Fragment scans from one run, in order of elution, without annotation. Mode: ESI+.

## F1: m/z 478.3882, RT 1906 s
478.393	100
469.481	7
461.232	77
460.351	63
459.552	23
450.266	5
443.240	19
442.298	9
441.286	6
437.182	8
434.218	7
433.363	13
421.086	14
420.239	18
419.178	26
418.310	16
417.502	10
416.250	5
415.182	7
404.167	7
401.250	5
394.088	6
393.206	10
391.271	12
377.250	6
365.193	9
361.117	5
320.201	5

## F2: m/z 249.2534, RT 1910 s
231.233	11
189.140	2
132.135	100
118.124	30

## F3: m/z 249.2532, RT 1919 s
231.244	11
203.200	2
189.146	2
132.111	100
118.126	30

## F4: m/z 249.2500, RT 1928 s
231.162	10
203.238	3
189.130	3
132.144	100
118.139	25

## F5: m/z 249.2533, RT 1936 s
231.158	11
203.257	3
189.105	3
132.111	100
118.142	31

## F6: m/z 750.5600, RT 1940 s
750.549	96
732.761	100
689.530	39
675.039	24
649.652	30
589.571	28
520.756	26
393.084	25
304.185	26
283.263	52
273.178	24
270.041	25
258.278	24
228.050	27
212.754	25
173.224	27
157.861	22
102.127	27
92.963	24
92.076	21

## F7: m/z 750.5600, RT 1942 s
741.455	7
733.748	20
732.827	100
732.024	37
723.978	8
715.603	8
714.648	9
713.764	7
707.889	8
706.222	9
692.490	21
691.597	8
690.510	36
689.536	18
676.582	18
665.248	24
632.665	6
626.677	7
620.506	17
603.411	9
590.689	6
580.567	7
576.670	8
564.168	8
537.519	7
523.671	6
507.485	7
255.321	6

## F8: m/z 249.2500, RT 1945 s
231.148	11
132.146	100
118.127	26

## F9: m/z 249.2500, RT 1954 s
231.148	10
207.153	2
132.121	100
118.120	31

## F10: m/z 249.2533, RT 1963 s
231.144	10
203.193	2
189.046	3
132.101	100
118.127	30

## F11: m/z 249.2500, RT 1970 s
231.156	10
203.202	2
132.130	100
118.123	27

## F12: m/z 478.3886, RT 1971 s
478.392	100
469.939	5
469.229	7
461.283	79
460.360	82
459.413	23
443.253	18
442.304	11
437.251	8
435.382	8
434.365	5
433.443	8
421.220	15
420.312	19
419.273	22
418.165	27
417.324	9
415.323	8
405.193	5
404.174	5
393.261	13
391.264	16
390.290	7
365.243	6
361.169	5
348.319	5
347.353	6
123.097	7

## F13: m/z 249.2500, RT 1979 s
231.137	11
189.084	3
132.126	100
118.114	29

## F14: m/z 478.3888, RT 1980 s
469.820	5
461.291	100
460.409	75
443.167	23
442.162	12
437.272	9
436.342	6
435.361	14
434.370	9
433.508	9
421.241	17
420.281	19
419.232	28
418.234	25
417.220	7
415.143	11
394.162	5
393.331	11
391.378	9
390.419	5
389.254	5
377.319	6
365.281	7
348.315	5
347.334	9
337.311	6
305.191	6
293.055	6

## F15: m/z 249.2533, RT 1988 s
231.247	11
203.231	2
189.165	2
132.115	100
118.153	30

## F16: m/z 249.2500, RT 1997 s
231.174	11
189.112	2
132.109	100
118.130	29

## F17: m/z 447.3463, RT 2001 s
439.956	3
431.295	24
430.366	24
413.298	9
412.109	6
407.342	3
390.173	4
389.200	5
388.253	12
385.253	3
363.274	4
359.355	3
318.316	4
308.226	37
307.209	22
290.186	100
289.212	64
287.172	3
169.188	4
157.105	3
150.091	3
149.083	9
142.149	47
141.167	90
100.138	9
99.093	23
86.097	10
85.118	33

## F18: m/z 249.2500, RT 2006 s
231.158	10
207.103	2
203.212	2
189.181	3
132.122	100
118.117	25

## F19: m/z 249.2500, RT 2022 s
231.244	10
189.219	2
132.152	100
118.121	28

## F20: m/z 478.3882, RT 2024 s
478.382	100
469.656	6
461.278	69
460.321	65
459.392	20
450.283	8
443.180	18
442.265	9
441.388	5
435.208	6
433.450	8
423.278	6
421.271	13
420.332	19
419.298	27
418.218	21
416.388	6
415.340	6
404.299	6
393.251	10
392.403	5
391.313	10
390.226	8
389.292	6
377.275	6
365.193	5
349.291	6
321.247	5

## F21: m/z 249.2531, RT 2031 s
231.193	10
189.192	3
132.125	100
118.080	31

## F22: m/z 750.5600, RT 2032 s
732.759	100
690.547	38
619.339	29
617.548	27
506.276	33
492.734	28
283.262	70
255.232	31
222.003	26
206.218	32
193.854	31
166.050	30
133.084	30
109.100	34

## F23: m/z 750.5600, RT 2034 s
733.538	31
732.718	100
731.866	45
723.644	12
720.502	9
715.539	20
714.623	23
706.823	13
705.977	16
704.604	10
692.446	36
691.407	14
690.471	62
689.587	36
676.537	15
665.047	31
663.607	15
661.597	13
648.580	12
626.655	9
620.519	24
603.598	9
592.431	10
576.493	10
550.153	9
494.440	10
493.511	12
283.217	12

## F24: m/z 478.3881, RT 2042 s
478.394	100
469.369	6
461.287	62
460.346	59
459.462	22
443.269	19
442.374	7
437.267	5
435.172	5
434.429	7
433.275	8
421.169	13
420.190	11
419.238	12
418.249	23
417.402	8
416.298	6
415.220	7
397.310	6
394.193	4
393.298	6
392.680	5
391.306	11
390.218	6
379.226	4
365.305	4
349.269	5
347.242	6

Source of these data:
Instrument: LTQ Velos ETD
Sample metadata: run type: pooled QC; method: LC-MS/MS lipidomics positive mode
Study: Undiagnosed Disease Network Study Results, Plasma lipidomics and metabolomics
